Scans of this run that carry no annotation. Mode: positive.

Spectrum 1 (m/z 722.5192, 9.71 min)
720.633,0.23
720.203,0.35
720.154,0.22
719.863,0.27
719.511,0.39
719.060,0.29
714.525,0.25
599.276,0.34
429.289,0.29
399.171,0.42
381.105,0.50
365.142,0.69
337.105,0.25
289.255,0.23
284.267,0.23
283.259,1.00
281.944,0.21
280.141,0.22
264.858,0.26
249.106,0.21
243.947,0.32
242.919,0.24
215.125,0.21
177.094,0.22
173.150,0.38
158.962,0.23
158.126,0.21
115.110,0.22

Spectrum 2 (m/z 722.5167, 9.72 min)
720.633,0.70
720.194,0.46
714.035,0.33
701.248,0.29
632.608,0.31
624.886,0.29
599.281,0.31
512.374,0.30
382.111,0.41
381.263,0.34
381.105,0.95
379.927,0.38
365.133,0.78
337.100,0.63
335.254,0.31
291.247,0.34
283.262,1.00
276.093,0.29
269.721,0.44
252.880,0.31
231.190,0.51
175.136,0.30
173.150,0.54
141.112,0.46
115.111,0.56
99.122,0.29
98.100,0.33
95.050,0.35

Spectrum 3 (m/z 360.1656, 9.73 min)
164.078,0.12
163.073,1.00
107.967,0.02
106.034,0.03
105.032,0.31

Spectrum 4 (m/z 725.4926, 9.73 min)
723.548,0.94
723.324,0.58
723.052,0.87
722.551,1.00
722.322,0.82
722.213,0.20
721.896,0.17
721.560,0.17
721.311,0.32
626.811,0.17
429.273,0.18
381.109,0.56
365.133,0.55
356.764,0.18
338.109,0.23
337.099,0.85
285.263,0.23
284.260,0.18
269.721,0.17
269.114,0.18
243.171,0.18
231.201,0.20
209.083,0.16
173.152,0.26
159.130,0.16
117.088,0.22
111.115,0.17
107.031,0.18

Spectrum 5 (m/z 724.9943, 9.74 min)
723.323,0.24
723.185,0.08
723.055,1.00
722.672,0.10
722.551,0.73
722.323,0.53
722.187,0.10
722.059,0.11
721.951,0.07
721.858,0.18
721.782,0.07
721.604,0.08
721.564,0.12
721.320,0.94
717.501,0.11
714.546,0.12
445.302,0.07
382.110,0.15
381.107,0.31
365.137,0.11
337.103,0.42
283.262,0.09
243.177,0.07
175.132,0.10
174.153,0.07
173.150,0.20
117.088,0.09
115.110,0.23

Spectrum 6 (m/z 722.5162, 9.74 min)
720.868,0.16
720.628,0.54
719.532,0.12
719.093,0.13
717.524,0.15
714.522,0.31
685.423,0.18
677.467,0.13
654.701,0.13
393.071,0.13
381.103,0.38
379.962,0.13
379.914,0.18
365.130,0.17
337.102,0.14
295.268,0.13
284.262,0.22
283.260,1.00
263.250,0.15
231.196,0.26
178.092,0.15
173.154,0.15
115.109,0.35

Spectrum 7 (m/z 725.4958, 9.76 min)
723.551,0.30
723.327,0.10
723.048,1.00
722.550,0.72
722.322,0.32
721.948,0.07
721.761,0.06
721.315,0.18
714.533,0.14
589.200,0.06
569.442,0.06
419.761,0.06
407.289,0.06
388.269,0.06
381.109,0.15
366.136,0.07
365.131,0.09
338.111,0.10
337.099,0.26
309.242,0.06
227.235,0.06
179.102,0.06
173.148,0.14
158.967,0.07
147.064,0.06
117.087,0.22
115.108,0.14
115.069,0.08

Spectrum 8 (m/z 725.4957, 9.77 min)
723.884,0.05
723.551,0.42
723.323,0.06
723.209,0.06
723.054,1.00
722.553,0.76
722.455,0.05
722.322,0.20
721.628,0.04
721.317,0.07
716.528,0.05
715.556,0.06
715.042,0.07
714.045,0.05
430.287,0.06
382.108,0.06
381.108,0.11
366.128,0.05
365.136,0.05
338.106,0.06
337.102,0.22
284.263,0.05
231.199,0.05
175.131,0.06
173.150,0.15
129.981,0.05
117.092,0.07
115.110,0.08

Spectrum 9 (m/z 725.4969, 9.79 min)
723.554,0.61
723.180,0.07
723.054,0.78
722.638,0.06
722.553,1.00
722.317,0.13
722.197,0.09
721.640,0.05
721.507,0.06
721.324,0.08
715.042,0.11
714.543,0.16
685.419,0.10
544.392,0.06
382.111,0.11
381.106,0.19
365.130,0.10
352.795,0.05
337.103,0.31
291.206,0.07
233.172,0.06
231.193,0.06
226.948,0.11
185.132,0.05
175.133,0.05
173.149,0.18
117.091,0.08
115.109,0.17

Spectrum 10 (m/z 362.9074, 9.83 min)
361.200,0.04
349.285,0.03
347.312,0.04
346.240,0.04
321.105,0.03
274.987,0.05
243.098,0.05
243.059,0.04
226.947,0.16
197.859,0.04
197.227,0.05
165.077,0.02
164.076,0.15
163.073,1.00
158.967,0.09
150.061,0.04
107.035,0.04
106.037,0.06
105.032,0.21
90.972,0.04

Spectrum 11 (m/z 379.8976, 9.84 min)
378.359,0.24
363.307,0.30
337.098,0.25
311.992,0.27
269.865,0.28
243.940,0.46
242.926,1.00
227.033,0.34
226.952,0.46
174.941,0.30
128.951,0.27
116.155,0.27
107.967,0.66
106.949,0.30

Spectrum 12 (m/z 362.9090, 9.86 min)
361.188,0.06
358.332,0.09
345.255,0.08
345.159,0.07
344.153,0.23
343.150,0.13
328.229,0.08
321.311,0.08
319.055,0.09
275.875,0.07
266.846,0.07
226.950,0.29
221.115,0.09
195.117,0.10
165.076,0.17
164.077,0.65
163.074,1.00
131.087,0.08
123.937,0.08
106.042,0.08
105.032,0.39
104.921,0.08
90.976,0.10

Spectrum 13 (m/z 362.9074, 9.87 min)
361.198,0.08
360.232,0.08
321.106,0.07
317.995,0.08
295.938,0.09
243.094,0.32
226.950,0.17
191.097,0.08
165.077,0.10
164.077,0.49
163.074,1.00
158.960,0.21
113.003,0.09
106.035,0.09
105.031,0.54
103.997,0.09

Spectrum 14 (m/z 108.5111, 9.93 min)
101.006,0.41
100.018,0.61
99.011,1.00
98.959,0.37
98.012,0.59
90.007,0.67
89.934,0.46

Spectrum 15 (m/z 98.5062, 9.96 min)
91.501,0.05
90.506,0.06
90.007,0.12
89.505,1.00
88.507,0.17

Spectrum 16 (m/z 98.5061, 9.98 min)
91.500,0.21
90.505,0.27
90.005,0.61
89.505,1.00
88.508,0.47

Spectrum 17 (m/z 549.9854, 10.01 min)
541.517,0.08
540.996,0.11
540.503,0.12
539.492,0.09
538.999,0.19
538.500,1.00
531.518,0.09
529.992,0.07
529.501,0.21
528.981,0.09
527.989,0.16
527.493,0.19
526.988,0.79
525.999,0.18
517.978,0.13
512.972,0.08
510.458,0.07
508.976,0.14
453.937,0.10
450.440,0.09
355.346,0.09
337.097,0.15
208.875,0.07
199.945,0.07
164.943,0.07
135.973,0.08
115.959,0.11
113.964,0.08

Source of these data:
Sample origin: Homo sapiens
Mass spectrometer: maXis
Run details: material: skin swab
Data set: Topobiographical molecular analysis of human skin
